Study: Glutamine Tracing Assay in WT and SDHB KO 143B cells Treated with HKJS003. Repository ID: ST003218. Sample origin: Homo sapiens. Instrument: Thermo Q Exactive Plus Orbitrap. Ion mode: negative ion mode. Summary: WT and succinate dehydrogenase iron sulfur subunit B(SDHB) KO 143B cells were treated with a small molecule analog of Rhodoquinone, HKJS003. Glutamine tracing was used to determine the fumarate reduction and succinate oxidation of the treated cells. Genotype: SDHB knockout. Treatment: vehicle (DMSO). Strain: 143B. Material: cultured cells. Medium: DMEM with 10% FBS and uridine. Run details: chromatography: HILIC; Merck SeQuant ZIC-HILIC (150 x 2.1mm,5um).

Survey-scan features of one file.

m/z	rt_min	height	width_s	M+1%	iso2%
242.105	8.39	1.2e5	10	-	-
155.065	8.39	1.1e5	11	-	-
474.132	8.39	8.5e4	17	-	-
112.998	8.39	8.1e4	8	-	-
230.068	8.39	8.1e4	6	13	-
251.105	8.39	7.8e4	10	-	-
319.085	8.39	7.8e4	7	-	-
315.044	8.39	6.7e4	17	-	-
223.074	8.39	6.5e4	10	-	-
234.100	8.39	5.7e4	13	-	-
327.124	8.39	5.6e4	4	-	-
255.069	8.39	5.5e4	4	-	-
375.950	8.39	5.5e4	11	-	-
269.080	8.39	5.5e4	6	-	-
227.069	8.39	5.4e4	6	-	-
254.105	8.39	5.4e4	7	-	-
226.084	8.39	5.3e4	6	-	-
242.151	8.39	5.1e4	7	-	-
292.059	8.39	4.8e4	14	-	-
235.069	8.39	6.4e4	7	-	-
137.053	8.41	3.6e5	10	-	-
232.059	8.41	3.3e5	10	13	24
171.042	8.41	2.2e5	13	-	-
113.034	8.41	1.7e5	28	-	-
117.068	8.41	1.6e5	53	-	-
318.088	8.41	1.5e5	7	-	-
76.003	8.41	1.4e5	6	-	-
309.110	8.41	1.1e5	14	-	-
502.197	8.41	1.1e5	8	-	-
494.190	8.41	9.1e4	10	-	-
163.051	8.41	8.6e4	6	-	-
138.019	8.41	7.9e4	16	-	-
313.124	8.41	6.5e4	10	-	-
310.107	8.41	5.5e4	11	-	-
313.071	8.42	5.9e4	8	-	-
341.109	8.44	1.5e5	11	-	-
96.976	8.44	1.5e5	13	-	-
147.069	8.44	1.4e5	10	-	-
126.055	8.44	1.4e5	24	-	-
103.039	8.44	1.1e5	70	-	-
169.097	8.44	1.0e5	20	-	-
228.990	8.44	7.8e4	9	-	-
363.119	8.44	7.7e4	6	-	-
368.135	8.44	7.5e4	7	-	-
340.070	8.44	5.6e4	7	-	-
369.132	8.44	6.9e4	6	-	-
177.077	8.46	3.1e5	17	-	-
152.046	8.46	2.8e5	16	-	-
201.078	8.46	2.6e5	14	-	-
210.078	8.46	2.3e5	16	-	-
205.073	8.46	2.0e5	13	-	-
225.089	8.46	1.7e5	7	-	-
89.013	8.46	1.3e5	11	-	-
232.084	8.46	1.2e5	6	-	-
226.073	8.46	1.2e5	5	-	-
230.105	8.46	1.2e5	8	-	-
255.100	8.46	1.2e5	12	-	-
239.105	8.46	1.1e5	9	-	-
432.089	8.46	1.1e5	9	-	-
117.074	8.46	8.9e4	10	-	-
227.105	8.46	8.7e4	7	-	-
108.044	8.46	7.8e4	14	-	-
227.093	8.46	7.6e4	4	-	-
246.100	8.46	7.0e4	10	-	-
435.099	8.46	6.5e4	7	-	-
221.067	8.46	6.4e4	4	-	-
434.102	8.46	6.4e4	10	-	-
80.010	8.46	5.2e4	9	-	-
480.073	8.46	5.1e4	4	-	-
226.109	8.46	5.0e4	6	-	-
458.091	8.46	4.9e4	7	-	-
264.100	8.46	4.9e4	10	-	-
437.105	8.46	2.5e5	7	19	11
453.074	8.46	6.8e4	7	-	-
106.068	8.48	4.0e5	11	-	-
158.126	8.48	2.8e5	53	-	-
296.942	8.48	1.2e5	12	-	-
264.077	8.48	1.0e5	13	-	-
199.133	8.48	7.8e4	6	-	-
97.028	8.48	6.0e4	9	-	-
321.130	8.48	5.5e4	14	-	-
93.008	8.51	3.9e5	14	-	-
265.086	8.51	2.9e5	11	-	-
108.056	8.51	2.2e5	17	-	-
111.055	8.51	2.1e5	20	-	-
166.061	8.51	2.0e5	16	-	-
178.061	8.51	1.8e5	13	-	-
138.030	8.51	1.6e5	13	-	-
229.084	8.51	1.5e5	7	-	-
199.073	8.51	1.3e5	9	-	-
243.100	8.51	1.1e5	13	-	-
240.089	8.51	1.0e5	11	-	-
329.055	8.51	8.7e4	18	-	-
124.039	8.51	6.2e4	13	-	-
222.078	8.51	6.2e4	3	-	-
294.111	8.51	5.6e4	4	-	-
231.088	8.51	5.5e4	10	-	-
258.100	8.51	5.2e4	4	-	-
328.059	8.51	3.4e5	17	-	-
262.070	8.51	2.7e5	11	14	-
